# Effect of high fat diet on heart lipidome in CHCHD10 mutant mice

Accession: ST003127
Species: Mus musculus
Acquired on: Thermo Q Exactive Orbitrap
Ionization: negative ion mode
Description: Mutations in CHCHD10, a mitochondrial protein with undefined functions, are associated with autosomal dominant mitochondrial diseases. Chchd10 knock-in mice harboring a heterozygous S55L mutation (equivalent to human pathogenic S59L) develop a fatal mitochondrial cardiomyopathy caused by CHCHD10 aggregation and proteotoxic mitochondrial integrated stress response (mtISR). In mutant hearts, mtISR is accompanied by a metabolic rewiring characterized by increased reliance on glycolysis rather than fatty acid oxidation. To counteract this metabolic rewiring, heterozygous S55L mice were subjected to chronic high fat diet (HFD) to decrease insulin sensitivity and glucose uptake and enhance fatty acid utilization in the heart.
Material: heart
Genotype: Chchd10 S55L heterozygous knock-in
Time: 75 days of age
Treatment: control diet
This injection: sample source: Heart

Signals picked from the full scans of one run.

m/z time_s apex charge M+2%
749.493 1370 7.4e4 - -
362.623 1370 6.9e4 - -
711.478 1370 6.5e4 2 -
362.874 1370 5.3e4 - -
1455.982 1371 2.0e5 - -
1549.905 1371 1.0e5 - -
1481.980 1371 9.1e4 - -
289.056 1371 7.4e4 - -
699.619 1371 5.2e4 - -
801.807 1372 2.1e5 1 23
473.282 1372 2.0e5 - -
250.144 1372 5.9e4 - -
362.376 1372 5.9e4 - -
1451.172 1373 5.4e5 - -
766.539 1373 3.6e5 1 -
830.592 1373 3.4e5 1 -
832.606 1373 2.6e5 1 -
742.539 1373 2.4e5 - -
737.493 1373 1.6e5 2 -
453.287 1373 1.5e5 - -
581.526 1373 1.4e5 - -
791.542 1373 1.3e5 1 -
744.554 1373 8.5e4 - -
917.891 1373 8.3e4 - -
479.161 1373 5.9e4 - -
664.589 1373 4.4e4 - -
367.263 1373 4.4e4 - -
1450.129 1374 5.3e5 - -
1527.011 1374 3.8e5 - -
697.654 1374 2.9e5 1 -
1456.974 1374 1.3e5 - -
221.155 1374 1.2e5 - -
1477.191 1374 9.3e4 - -
459.327 1374 7.4e4 - -
1434.962 1374 6.8e4 - -
1411.964 1375 1.9e5 1 -
885.550 1375 1.5e5 1 -
740.677 1375 1.1e5 - -
1431.974 1375 9.6e4 1 -
1482.987 1375 8.6e4 - -
481.332 1375 8.3e4 - -
725.642 1375 7.8e4 1 -
857.473 1375 5.0e4 - -
242.176 1375 5.0e4 - -
854.592 1377 1.3e5 - -
804.575 1377 1.2e5 - -
1528.018 1378 2.6e5 1 -
236.105 1378 1.3e5 - -
666.640 1378 4.7e4 - -
1373.949 1379 3.1e5 1 -
1407.970 1379 2.6e5 1 -
481.161 1379 8.2e4 - -
1491.016 1379 4.7e4 - -
577.593 1379 4.2e4 - -
695.995 1380 2.2e5 - -
1433.985 1380 1.6e5 1 -
1453.148 1381 3.0e5 - -
1452.806 1381 2.7e5 - -
363.002 1381 1.4e5 - -
1452.237 1381 1.4e5 - -
363.253 1381 1.1e5 - -
1224.892 1381 1.1e5 1 -
1452.753 1381 8.5e4 - -
1550.911 1381 6.5e4 - -
725.493 1382 3.2e5 2 -
1457.987 1382 1.7e5 - -
1426.162 1382 5.8e4 - -
299.259 1382 4.4e4 - -
833.473 1384 4.1e5 1 17
1198.876 1384 1.7e5 1 42
873.864 1384 5.9e4 1 -
712.988 1384 5.7e4 - -
851.485 1384 5.7e4 - -
1453.411 1384 5.2e4 - -
1121.218 1384 5.1e4 2 -
1455.151 1384 4.4e4 - -
693.652 1384 4.2e4 - -
1452.064 1385 5.5e5 - -
1452.140 1385 3.1e5 - -
794.622 1385 2.9e5 1 15
1483.999 1385 1.8e5 1 -
1453.241 1385 1.2e5 - -
1452.290 1385 7.8e4 1 -
1489.939 1385 7.8e4 1 59
1041.809 1385 5.7e4 1 -
739.003 1385 5.0e4 2 -
755.697 1385 4.4e4 - -
1413.983 1386 2.1e5 1 -
722.667 1386 1.8e5 1 -
1458.990 1386 1.8e5 1 79
784.703 1386 6.6e4 - -
1551.909 1386 6.0e4 - -
1450.519 1386 5.2e4 1 -
1466.004 1387 5.1e5 1 -
1439.996 1387 4.6e5 1 -
690.005 1387 2.5e5 - -
1536.961 1387 9.4e4 1 -
680.655 1387 7.1e4 - -
754.693 1387 5.2e4 - -
1387.971 1387 5.2e4 1 -
1541.969 1387 5.0e4 - -
1567.971 1387 4.4e4 - -
379.269 1388 5.7e5 1 -
1530.038 1388 9.9e4 1 -
451.292 1388 5.3e4 1 -
1242.905 1388 4.5e4 1 -
1100.826 1389 4.6e4 1 -
1409.986 1391 2.4e5 1 -
1453.855 1391 6.7e4 - -
1375.963 1392 3.7e5 1 -
843.854 1392 1.7e5 1 16
1453.818 1392 1.2e5 - -
794.725 1392 4.4e4 1 -
1436.001 1393 2.2e5 1 -
1454.158 1393 8.7e4 - -
363.505 1393 4.5e4 - -
915.912 1394 6.3e4 1 -
1487.019 1395 1.2e5 1 -
1462.014 1395 1.0e5 1 -
768.709 1395 1.0e5 1 -
1507.043 1397 2.0e5 - -
1226.910 1397 1.0e5 1 44
724.682 1397 8.7e4 1 -
1538.985 1397 7.3e4 1 -
1076.827 1397 5.9e4 1 44
1389.980 1397 4.9e4 1 48
1442.011 1398 2.5e5 1 41
1415.996 1398 1.2e5 1 -
1469.031 1399 1.6e5 1 -
326.188 1400 1.6e5 1 -
1052.827 1400 9.3e4 1 -
881.478 1400 8.2e4 1 -
298.157 1401 5.2e4 - -
1438.015 1402 2.0e5 1 -
265.148 1402 1.3e5 - -
1414.017 1402 9.0e4 - -
632.887 1402 8.5e4 - -
1377.975 1404 1.5e5 1 34
885.902 1404 1.0e5 - -
1464.024 1404 5.8e4 - -
782.725 1404 4.6e4 - -
497.168 1405 5.3e4 - -
1465.971 1406 3.8e5 1 -
1483.041 1407 4.9e5 1 -
1508.053 1407 1.2e5 1 -
377.273 1407 8.1e4 - -
1445.030 1407 6.9e4 - -
886.905 1407 6.5e4 1 -
603.893 1407 5.8e4 - -
1415.022 1407 4.4e4 - -
1418.012 1408 1.1e5 1 32
636.879 1408 6.1e4 - -
600.897 1410 5.0e4 - -
957.960 1410 4.2e4 1 -
390.870 1412 4.3e4 - -
862.686 1413 1.5e5 1 -
796.741 1413 7.1e4 1 -
1054.842 1413 7.0e4 1 28
752.714 1413 6.3e4 1 -
1434.036 1414 1.7e5 - -
339.200 1417 5.6e5 - -
874.789 1417 6.7e4 1 -
848.772 1417 6.5e4 1 -
601.896 1417 5.1e4 - -
1485.062 1418 1.5e5 1 -
602.892 1418 1.1e5 - -
927.949 1418 7.7e4 1 -
1435.043 1418 5.3e4 - -
909.510 1419 5.2e4 - -
1510.071 1420 5.4e4 1 36
633.886 1422 9.5e4 - -
1534.954 1422 4.8e4 - -
792.554 1422 4.4e4 - -
248.922 1423 4.9e4 - -
1461.063 1429 2.0e5 1 16
885.551 1430 2.1e5 1 25
780.746 1430 5.5e4 1 -
762.509 1430 5.2e4 - -
969.996 1430 5.0e4 1 27
746.515 1430 4.8e4 1 -
834.530 1430 4.8e4 1 -
1418.105 1433 7.2e4 1 54
928.836 1433 6.0e4 1 -
902.820 1434 7.5e4 1 -
876.804 1434 6.2e4 1 -
956.867 1449 6.6e4 1 -
1486.166 1451 1.9e5 1 58
930.851 1451 1.1e5 1 -
904.836 1451 6.3e4 1 29
733.050 1452 6.7e4 - -
735.045 1453 1.4e5 1 35
944.867 1460 4.7e4 1 -
958.882 1467 7.0e4 1 -
932.867 1469 7.3e4 1 21
1554.230 1469 5.3e4 1 71
734.049 1476 7.5e4 - -
742.541 1508 9.6e4 - -
833.612 1508 4.6e4 - -
885.552 1513 6.9e4 - -
744.555 1513 4.6e4 1 -
493.113 1516 5.0e4 - -
424.178 1522 9.1e4 - -
378.154 1522 4.4e4 - -
257.820 1523 7.4e4 - -
255.823 1523 6.6e4 - -
494.106 1524 2.5e5 - -
410.163 1524 1.3e5 1 -
496.103 1524 1.1e5 - -
271.055 1524 1.1e5 - -
297.869 1524 4.3e4 - -
492.110 1525 2.0e5 - -
382.131 1527 4.8e4 - -
495.109 1528 6.1e4 - -
1190.065 1533 1.1e5 1 43
396.147 1534 1.2e5 - -
1258.127 1554 2.8e5 1 53
1326.189 1576 9.9e4 1 56
407.188 1586 5.8e4 - -
393.173 1615 7.8e4 - -
379.157 1624 8.7e4 - -
832.609 1624 7.8e4 - -
742.541 1624 5.7e4 - -
269.044 1628 4.8e4 - -
361.164 1629 4.3e4 - -
316.910 1638 5.0e4 - -
299.920 1639 5.9e4 - -
384.898 1639 4.9e4 - -
254.065 1640 1.1e5 - -
390.871 1640 4.6e4 - -
322.053 1642 5.0e4 - -
341.109 1642 4.5e4 - -
486.905 1642 4.5e4 - -
830.594 1643 1.4e5 - -
367.907 1643 9.6e4 1 -
458.028 1643 8.7e4 - -
435.895 1643 8.7e4 - -
661.991 1643 7.6e4 - -
526.015 1643 7.4e4 - -
527.873 1643 6.8e4 - -
374.907 1643 6.7e4 - -
595.860 1643 6.6e4 - -
387.115 1643 6.3e4 - -
663.849 1643 6.2e4 - -
731.836 1643 5.8e4 - -
797.966 1643 5.6e4 - -
622.879 1643 5.6e4 - -
390.040 1643 5.5e4 - -
554.892 1643 5.2e4 - -
537.902 1644 2.7e5 - -
605.890 1644 2.4e5 - -
249.978 1644 2.1e5 - -
673.878 1644 1.9e5 - -
469.914 1644 1.9e5 - -
741.865 1644 1.8e5 - -
578.870 1644 1.7e5 - -
809.852 1644 1.5e5 - -
333.939 1644 1.4e5 - -
646.858 1644 1.3e5 - -
510.882 1644 1.3e5 - -
401.926 1644 1.2e5 - -
714.845 1644 1.2e5 - -
503.882 1644 1.0e5 1 -
877.839 1644 9.8e4 - -
782.834 1644 9.6e4 - -
706.941 1644 7.5e4 1 32
442.895 1644 7.4e4 - -
594.003 1644 7.1e4 - -
265.951 1644 6.9e4 - -
571.870 1644 6.7e4 - -
306.920 1644 6.5e4 - -
729.978 1644 6.0e4 - -
580.867 1644 5.5e4 - -
238.932 1644 5.3e4 - -
233.931 1644 5.1e4 - -
639.857 1644 5.1e4 - -
648.855 1644 4.8e4 - -
799.823 1644 4.8e4 - -
847.815 1644 4.3e4 - -
707.845 1644 4.2e4 - -
724.874 1645 5.5e5 1 7
792.862 1645 3.7e5 1 5
860.850 1645 2.6e5 1 -
235.926 1645 2.2e5 1 -
928.837 1645 1.9e5 - -
832.609 1645 1.7e5 - -
742.541 1645 1.2e5 - -
766.541 1645 1.1e5 - -
439.889 1645 1.1e5 - -
507.876 1645 9.8e4 - -
575.864 1645 9.6e4 - -
996.824 1645 9.4e4 - -
371.901 1645 8.6e4 - -
1012.800 1645 8.0e4 1 -
643.852 1645 7.7e4 - -
825.826 1645 7.5e4 - -
650.869 1645 7.2e4 - -
757.838 1645 7.0e4 - -
711.839 1645 6.9e4 - -
779.828 1645 6.6e4 - -
1064.812 1645 6.3e4 - -
549.865 1645 4.3e4 - -
604.873 1647 5.0e5 - -
672.861 1647 4.5e5 - -
536.885 1647 4.0e5 - -
740.848 1647 3.3e5 - -
808.836 1647 2.5e5 - -
468.897 1647 2.5e5 1 7
876.823 1647 1.9e5 - -
944.812 1647 1.4e5 1 -
400.910 1647 1.4e5 - -
756.821 1647 1.2e5 - -
688.834 1647 1.1e5 - -
824.810 1647 1.0e5 - -
621.863 1647 9.4e4 - -
514.894 1647 8.9e4 - -
553.876 1647 8.5e4 - -
689.851 1647 8.2e4 - -
582.882 1647 7.9e4 - -
766.861 1647 7.1e4 - -
446.907 1647 5.8e4 - -
617.853 1647 5.2e4 - -
606.872 1647 5.1e4 - -
1080.787 1647 4.6e4 1 -
718.856 1647 4.5e4 - -
685.840 1647 4.4e4 - -
600.855 1647 4.2e4 - -
332.922 1648 1.2e5 - -
620.847 1648 1.1e5 - -
396.892 1648 8.5e4 - -
892.800 1648 7.7e4 1 -
624.869 1648 7.5e4 - -
552.859 1648 7.3e4 - -
850.822 1648 7.1e4 - -
866.801 1648 7.0e4 - -
934.790 1648 6.4e4 - -
798.812 1648 6.3e4 - -
378.919 1648 6.2e4 - -
692.857 1648 6.1e4 - -
698.874 1648 6.0e4 - -
960.787 1648 5.5e4 1 -
918.811 1648 5.5e4 - -
630.887 1648 5.4e4 - -
834.849 1648 5.0e4 - -
532.867 1648 4.8e4 - -
1002.777 1648 4.8e4 1 -
484.872 1648 4.7e4 - -
464.879 1648 4.6e4 - -
708.832 1648 4.5e4 - -
986.797 1648 4.4e4 - -
902.837 1648 4.2e4 - -
746.805 1649 5.7e4 - -
556.882 1649 5.6e4 - -
882.779 1649 5.0e4 1 -
458.880 1650 5.7e4 - -
594.858 1650 5.7e4 - -
610.830 1650 4.2e4 - -
832.609 1652 3.8e5 1 -
802.563 1652 3.7e5 - -
804.578 1652 3.0e5 1 -
766.541 1652 2.7e5 1 16
828.578 1652 2.7e5 - -
854.594 1652 2.7e5 1 -
790.542 1652 2.3e5 1 -
742.542 1652 1.9e5 1 -
887.565 1652 1.4e5 - -
746.516 1652 1.4e5 - -
878.594 1652 1.2e5 - -
581.528 1652 1.1e5 - -
609.559 1652 1.1e5 - -
592.530 1652 8.7e4 - -
744.556 1652 8.0e4 - -
626.550 1652 6.5e4 - -
898.582 1652 6.1e4 - -
526.870 1652 6.0e4 - -
322.905 1652 5.9e4 - -
390.892 1652 5.7e4 - -
709.612 1652 5.2e4 - -
254.917 1652 5.0e4 - -
699.499 1652 4.9e4 - -
885.553 1653 2.7e5 - -
834.531 1653 7.9e4 1 -
826.563 1654 1.9e5 1 -
850.563 1654 1.6e5 1 -
747.569 1654 5.9e4 - -
346.057 1664 7.7e4 - -
354.062 1664 7.5e4 1 -
347.041 1666 9.5e4 - -
414.891 1723 5.4e4 - -
434.873 1723 5.1e4 - -
476.861 1742 5.9e4 - -
372.902 1743 5.9e4 - -
242.944 1746 5.9e4 - -
